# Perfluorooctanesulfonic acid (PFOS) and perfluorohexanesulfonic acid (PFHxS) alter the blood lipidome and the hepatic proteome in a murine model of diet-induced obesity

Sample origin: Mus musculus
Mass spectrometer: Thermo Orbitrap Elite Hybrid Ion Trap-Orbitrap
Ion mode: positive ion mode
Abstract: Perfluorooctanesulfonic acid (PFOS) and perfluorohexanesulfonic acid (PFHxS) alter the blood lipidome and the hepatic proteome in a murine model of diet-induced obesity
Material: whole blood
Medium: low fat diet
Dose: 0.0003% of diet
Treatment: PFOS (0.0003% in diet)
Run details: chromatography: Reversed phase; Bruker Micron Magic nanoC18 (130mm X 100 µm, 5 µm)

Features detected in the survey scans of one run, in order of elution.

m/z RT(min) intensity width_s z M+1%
490.329 35.67 7.8e3 54 - -
875.574 35.67 7.5e3 122 - -
512.342 35.67 6.9e3 50 2 47
503.829 35.67 5.9e3 118 2 51
615.448 35.67 4.5e3 100 - -
526.393 35.67 2.9e3 76 - -
702.211 35.67 2.8e3 30 - -
830.441 35.67 2.7e3 38 - -
559.347 35.67 2.6e3 15 - -
546.007 35.67 2.2e3 18 - -
786.004 35.67 2.2e3 20 - -
719.403 35.73 1.9e4 118 1 33
429.282 35.73 1.5e4 14 - -
353.231 35.73 1.4e4 14 - -
692.404 35.73 1.4e4 73 - -
763.429 35.73 1.3e4 118 - -
492.807 35.73 1.2e4 59 - -
785.411 35.73 1.1e4 121 1 37
570.419 35.73 7.8e3 108 1 32
698.363 35.73 7.7e3 128 - -
481.816 35.73 7.5e3 59 - -
807.454 35.73 7.0e3 134 1 36
824.482 35.73 4.6e3 131 - -
556.368 35.73 3.4e3 71 - -
868.508 35.73 2.9e3 72 - -
415.051 35.77 6.5e3 13 - -
508.281 35.77 3.7e3 107 - -
561.825 35.77 2.5e3 21 - -
553.394 35.77 2.4e3 40 - -
559.307 35.82 1.3e4 17 - -
515.282 35.82 4.7e3 18 - -
539.812 35.82 4.2e3 91 - -
429.217 35.82 2.5e3 18 - -
647.359 35.88 3.5e4 16 1 25
691.385 35.88 3.0e4 16 1 29
603.333 35.88 2.8e4 18 1 27
686.429 35.88 2.1e4 16 1 31
642.404 35.88 1.5e4 16 1 34
619.401 35.88 1.4e4 117 - -
669.402 35.88 1.4e4 26 1 31
713.428 35.88 1.3e4 35 1 32
625.377 35.88 1.0e4 22 - -
581.351 35.88 6.2e3 19 - -
598.377 35.88 6.2e3 17 - -
652.409 35.88 2.7e3 44 - -
455.248 35.88 2.6e3 41 - -
730.456 35.96 2.5e4 24 1 34
735.411 35.96 2.5e4 16 1 27
779.437 35.96 1.7e4 29 - -
423.228 35.96 1.7e4 13 - -
445.241 35.96 1.5e4 17 - -
818.508 35.96 1.2e4 16 1 45
401.214 35.96 1.1e4 20 - -
467.253 35.96 9.8e3 13 - -
823.463 35.96 8.9e3 16 - -
757.454 35.96 8.6e3 35 - -
387.235 35.96 7.0e3 26 - -
489.266 35.96 6.3e3 16 - -
464.776 35.96 5.9e3 16 - -
862.534 35.96 5.3e3 13 - -
873.463 35.96 3.0e3 100 - -
486.789 35.96 3.0e3 27 - -
825.467 35.96 2.1e3 18 - -
773.491 36.03 4.1e4 13 - -
414.215 36.03 8.8e3 13 - -
421.317 36.03 8.7e3 17 - -
431.261 36.03 8.3e3 35 - -
475.287 36.03 5.5e3 31 - -
519.312 36.03 4.6e3 27 - -
646.435 36.10 1.6e4 13 - -
690.461 36.10 1.3e4 13 - -
607.364 36.10 1.1e4 13 - -
602.409 36.10 1.1e4 13 - -
651.390 36.10 1.1e4 13 - -
734.488 36.10 9.3e3 18 - -
695.416 36.10 8.9e3 18 - -
563.338 36.10 7.8e3 18 - -
558.383 36.10 6.8e3 18 - -
365.230 36.18 9.0e3 18 - -
350.987 36.18 8.8e3 18 - -
613.339 36.18 6.9e3 104 - -
657.365 36.18 6.3e3 104 - -
569.313 36.18 6.2e3 127 - -
685.471 36.18 6.2e3 112 1 47
616.175 36.18 4.7e3 17 - -
591.357 36.18 4.3e3 117 - -
635.383 36.18 4.0e3 72 - -
409.248 36.18 2.9e3 49 - -
696.435 36.18 2.3e3 40 - -
702.498 36.25 2.1e4 100 1 35
658.472 36.25 2.0e4 104 1 32
746.524 36.25 1.8e4 96 1 37
663.427 36.25 1.5e4 117 1 34
707.453 36.25 1.4e4 109 - -
614.445 36.25 1.3e4 108 - -
751.479 36.25 1.2e4 96 1 40
575.375 36.25 1.1e4 134 - -
790.549 36.25 1.1e4 92 1 45
795.505 36.25 7.1e3 85 1 45
834.575 36.25 5.6e3 96 1 44
641.445 36.25 5.1e3 105 - -
620.404 36.25 4.6e3 122 - -
383.243 36.25 4.2e3 20 - -
580.858 36.25 3.0e3 70 - -
503.295 36.25 2.5e3 34 - -
878.602 36.25 2.5e3 17 - -
901.570 36.25 2.4e3 56 - -
611.877 36.32 4.2e3 76 - -
597.418 36.32 3.7e3 105 - -
453.274 36.32 3.3e3 48 - -
531.349 36.45 8.3e3 139 - -
478.329 36.45 4.6e3 215 - -
411.122 36.52 2.0e4 23 1 27
375.201 36.52 4.6e3 161 - -
367.300 36.52 2.4e3 97 - -
399.057 36.57 6.3e3 76 - -
381.101 36.57 5.7e3 87 - -
371.227 36.57 4.7e3 58 - -
608.884 36.57 4.4e3 15 - -
405.261 36.57 3.3e3 129 - -
1046.600 36.57 3.0e3 40 - -
603.533 36.57 2.8e3 234 - -
415.069 36.63 1.1e4 51 - -
431.069 36.63 8.4e3 49 - -
663.900 36.63 6.6e3 32 2 73
708.456 36.63 5.7e3 105 - -
415.254 36.63 5.5e3 74 - -
419.277 36.63 5.1e3 45 - -
839.530 36.63 4.5e3 58 - -
622.352 36.63 4.5e3 20 - -
401.341 36.63 4.0e3 81 - -
754.460 36.63 4.0e3 20 - -
363.214 36.63 3.8e3 58 - -
744.958 36.63 3.8e3 58 - -
790.459 36.63 3.3e3 32 - -
711.954 36.63 3.2e3 68 - -
379.246 36.63 3.2e3 27 - -
405.221 36.70 1.7e4 78 1 31
381.280 36.70 1.5e4 122 - -
666.409 36.70 1.4e4 32 2 66
644.396 36.70 1.2e4 32 2 75
710.435 36.70 1.1e4 32 - -
622.382 36.70 1.1e4 32 2 55
526.292 36.70 9.3e3 96 - -
789.618 36.70 9.2e3 201 - -
703.573 36.70 8.6e3 122 1 57
732.448 36.70 7.9e3 24 - -
675.438 36.70 7.4e3 62 - -
707.926 36.70 7.4e3 32 2 80
496.339 36.70 6.9e3 63 - -
652.909 36.70 6.7e3 24 2 82
641.887 36.70 6.5e3 27 - -
766.469 36.70 6.4e3 45 - -
719.464 36.70 6.3e3 90 - -
683.434 36.70 5.9e3 29 - -
753.611 36.70 5.8e3 194 - -
674.922 36.70 5.5e3 27 2 67
709.147 36.70 5.3e3 205 1 69
639.407 36.70 5.3e3 32 - -
741.462 36.70 4.9e3 36 - -
688.390 36.70 4.8e3 32 2 79
644.366 36.70 4.8e3 24 - -
377.230 36.70 4.6e3 54 - -
732.417 36.70 4.6e3 17 - -
721.422 36.70 4.5e3 24 - -
727.459 36.70 4.5e3 27 - -
463.302 36.70 4.0e3 29 - -
524.274 36.70 4.0e3 97 - -
780.549 36.70 3.9e3 141 - -
710.906 36.70 3.7e3 20 - -
576.409 36.70 3.7e3 97 - -
839.396 36.70 3.5e3 130 - -
758.568 36.77 4.4e4 199 1 40
734.568 36.77 2.2e4 186 1 38
810.599 36.77 2.2e4 246 1 50
806.567 36.77 2.1e4 199 1 40
463.130 36.77 2.0e4 67 1 25
782.567 36.77 1.9e4 199 1 46
487.324 36.77 1.6e4 24 - -
721.942 36.77 1.4e4 58 2 65
688.422 36.77 1.4e4 32 2 64
699.929 36.77 1.3e4 54 2 70
546.353 36.77 1.3e4 81 - -
677.916 36.77 1.1e4 58 2 83
537.149 36.77 1.1e4 49 - -
365.230 36.77 1.0e4 24 - -
655.903 36.77 1.0e4 58 - -
600.369 36.77 9.4e3 29 - -
685.913 36.77 8.1e3 36 2 71
633.890 36.77 8.0e3 49 - -
732.552 36.77 7.7e3 140 - -
696.934 36.77 6.9e3 29 2 89
365.284 36.77 6.9e3 87 - -
578.357 36.77 6.8e3 32 - -
697.953 36.77 6.5e3 54 - -
787.981 36.77 6.4e3 54 - -
367.209 36.77 6.1e3 22 - -
630.896 36.77 5.9e3 24 - -
636.868 36.77 5.8e3 92 - -
525.288 36.77 5.8e3 62 - -
666.378 36.77 5.6e3 32 - -
622.406 36.77 5.5e3 127 - -
869.492 36.77 5.4e3 54 - -
751.953 36.77 5.2e3 27 2 111
473.040 36.77 5.0e3 66 - -
577.518 36.77 4.9e3 201 - -
813.682 36.77 4.5e3 148 - -
590.424 36.77 4.5e3 26 - -
449.285 36.77 4.5e3 130 - -
763.992 36.77 4.4e3 275 - -
547.332 36.77 4.3e3 117 - -
883.422 36.77 4.2e3 54 - -
611.356 36.77 4.2e3 49 - -
529.138 36.77 4.1e3 141 - -
557.173 36.77 4.1e3 54 - -
595.381 36.77 4.1e3 27 - -
556.345 36.77 3.9e3 29 - -
634.450 36.77 3.8e3 26 - -
773.523 36.77 3.8e3 120 - -
473.303 36.77 3.7e3 45 - -
603.362 36.77 3.6e3 45 - -
785.587 36.77 3.4e3 174 - -
661.423 36.77 3.4e3 20 - -
620.435 36.77 3.3e3 76 - -
678.476 36.77 3.3e3 31 - -
507.328 36.77 3.3e3 42 - -
387.272 36.85 2.4e4 13 - -
361.234 36.85 3.7e3 49 - -
382.283 36.92 2.3e3 52 - -
381.261 37.00 1.4e4 22 - -
413.096 37.00 3.9e3 58 - -
506.360 37.07 2.6e4 97 1 24
399.123 37.15 1.5e4 18 - -
489.070 37.15 1.4e4 88 1 29
369.336 37.15 2.6e3 89 - -
427.118 37.22 2.2e4 17 - -
375.214 37.22 2.4e3 31 - -
383.295 37.22 2.3e3 42 - -
395.063 37.22 2.1e3 43 - -
793.480 37.22 1.5e3 34 - -
566.070 37.30 1.8e3 29 - -
782.186 37.36 2.1e3 25 - -
417.017 37.36 2.0e3 39 - -
578.873 37.36 1.9e3 29 - -
407.200 37.36 1.6e3 39 - -
389.251 37.41 1.2e4 11 - -
419.030 37.41 2.4e3 48 - -
437.215 37.47 8.2e3 9 - -
415.233 37.47 6.7e3 14 - -
542.673 37.47 2.2e3 23 - -
374.080 37.52 2.1e3 25 - -
594.157 37.52 2.1e3 30 - -
353.041 37.55 3.9e3 17 - -
620.290 37.65 4.1e4 10 1 25
603.264 37.65 2.6e4 10 - -
808.579 37.65 2.2e3 131 - -
357.278 37.78 2.8e4 13 - -
685.303 37.78 2.2e4 13 - -
415.282 37.78 1.1e4 13 - -
846.540 37.86 4.4e3 17 - -
811.666 37.86 2.8e3 177 - -
536.673 37.86 2.3e3 49 - -
754.615 37.86 2.0e3 61 - -
719.418 37.93 1.3e4 13 - -
675.391 37.93 1.0e4 13 - -
714.462 37.93 9.7e3 17 - -
697.436 37.93 9.5e3 17 - -
741.461 37.93 9.4e3 17 - -
758.488 37.93 9.2e3 17 - -
653.409 37.93 6.8e3 13 - -
670.436 37.93 5.9e3 13 - -
713.945 37.93 2.9e3 48 - -
661.405 37.93 2.5e3 94 - -
818.209 37.93 2.5e3 36 - -
521.998 37.93 2.4e3 33 - -
629.405 37.93 2.4e3 22 - -
637.126 37.93 2.4e3 62 - -
779.984 37.93 2.1e3 25 - -
814.630 37.93 2.1e3 78 - -
637.304 38.01 1.2e4 71 1 33
584.375 38.01 4.0e3 73 2 60
705.430 38.01 3.5e3 88 - -
659.286 38.01 2.7e3 48 - -
503.306 38.01 2.4e3 49 - -
581.242 38.01 2.4e3 50 - -
760.479 38.07 8.0e3 99 2 82
371.227 38.07 6.0e3 64 - -
527.330 38.07 6.0e3 80 - -
741.478 38.07 6.0e3 69 - -
571.355 38.07 4.5e3 66 - -
459.280 38.07 3.8e3 63 - -
457.099 38.07 3.2e3 119 - -
804.505 38.07 3.0e3 50 2 93
738.435 38.07 2.8e3 83 - -
436.282 38.07 2.8e3 24 - -
454.293 38.07 2.8e3 31 - -
735.958 38.07 2.7e3 29 - -
808.018 38.07 2.7e3 26 - -
551.683 38.07 2.6e3 40 - -
757.971 38.07 2.6e3 40 - -
566.024 38.07 2.5e3 18 3 97
547.332 38.07 2.3e3 49 - -
727.444 38.07 2.2e3 47 - -
537.007 38.07 2.1e3 33 - -
694.440 38.15 1.4e4 86 2 71
394.162 38.15 1.2e4 25 - -
716.453 38.15 1.2e4 106 2 76
672.427 38.15 1.2e4 94 2 76
738.466 38.15 1.1e4 85 2 72
650.414 38.15 9.8e3 69 - -
628.401 38.15 8.4e3 91 2 64
363.250 38.15 6.6e3 19 - -
782.492 38.15 6.3e3 52 2 63
606.388 38.15 5.6e3 83 - -
694.409 38.15 2.8e3 72 - -
672.396 38.15 2.3e3 34 - -
512.654 38.22 6.2e3 64 3 75
556.680 38.22 6.1e3 65 3 86
666.371 38.22 2.2e3 36 - -
589.843 38.22 2.1e3 42 - -
650.383 38.22 2.0e3 36 - -
571.689 38.27 4.5e3 66 - -
586.030 38.27 3.9e3 71 3 118
503.148 38.27 2.8e3 14 - -
835.017 38.27 2.7e3 30 - -
527.998 38.27 2.6e3 84 - -
507.279 38.27 2.3e3 30 - -
923.552 38.27 2.1e3 62 - -
496.200 38.30 7.9e3 55 - -
1045.598 38.30 6.9e3 76 1 52
650.916 38.30 6.9e3 92 2 41
757.455 38.30 4.5e3 69 - -
711.954 38.30 3.9e3 60 - -
606.890 38.30 3.6e3 83 - -
716.422 38.30 2.4e3 16 - -
832.007 38.30 2.3e3 68 - -
658.381 38.33 7.1e3 76 2 79
497.979 38.33 4.8e3 84 - -
763.490 38.33 4.8e3 69 - -
603.363 38.33 3.1e3 80 2 80
1134.653 38.33 2.8e3 51 - -
812.472 38.33 2.7e3 42 - -
513.323 38.33 2.3e3 63 - -
895.508 38.33 2.2e3 30 - -
732.964 38.39 1.1e4 76 1 34
710.951 38.39 1.1e4 71 3 148
743.956 38.39 8.8e3 71 2 77
765.969 38.39 7.7e3 71 1 49
746.433 38.39 7.3e3 71 2 71
542.005 38.39 6.8e3 63 3 85
527.664 38.39 6.1e3 63 - -
713.931 38.39 5.1e3 71 - -
415.254 38.39 5.0e3 63 - -
768.446 38.39 4.9e3 71 2 86
809.994 38.39 4.1e3 71 2 78
786.005 38.39 3.4e3 74 - -
765.447 38.39 3.3e3 64 2 78
572.024 38.39 3.1e3 26 - -
653.926 38.39 2.6e3 64 - -
601.040 38.39 2.1e3 31 - -
629.405 38.39 1.9e3 46 - -
724.451 38.45 4.3e4 64 2 72
746.464 38.45 3.0e4 64 2 75
768.477 38.45 1.8e4 60 2 78
655.381 38.45 1.6e4 60 2 65
677.394 38.45 1.4e4 69 2 78
633.368 38.45 1.3e4 56 2 62
790.490 38.45 1.2e4 60 2 71
699.407 38.45 1.1e4 60 2 72
721.420 38.45 1.0e4 51 2 58
385.274 38.45 9.1e3 17 - -
611.355 38.45 8.6e3 64 2 56
724.420 38.45 8.1e3 69 2 77
702.407 38.45 7.7e3 79 2 80
647.390 38.45 6.8e3 73 2 71
1089.624 38.45 6.5e3 73 1 55
743.432 38.45 6.2e3 60 2 63
735.442 38.45 5.6e3 69 2 75
812.503 38.45 5.5e3 56 2 88
776.990 38.45 5.2e3 69 2 89
788.483 38.45 4.6e3 67 2 57
790.459 38.45 4.3e3 64 2 80
623.400 38.45 3.7e3 79 - -
1177.676 38.45 3.6e3 56 1 57
799.003 38.45 3.5e3 64 2 71
548.849 38.45 3.4e3 83 - -
834.516 38.45 3.3e3 48 - -
779.467 38.45 3.2e3 77 2 83
757.956 38.45 3.1e3 69 - -
678.919 38.45 3.0e3 34 - -
832.509 38.45 2.9e3 47 - -
914.522 38.45 2.7e3 60 - -
636.399 38.53 4.0e4 69 2 61
570.360 38.53 1.2e4 73 2 62
644.912 38.53 8.8e3 73 1 25
691.416 38.53 8.7e3 69 2 63
680.394 38.53 7.9e3 76 2 76
1001.571 38.53 7.5e3 76 1 49
636.368 38.53 6.4e3 79 - -
669.905 38.53 5.8e3 79 - -
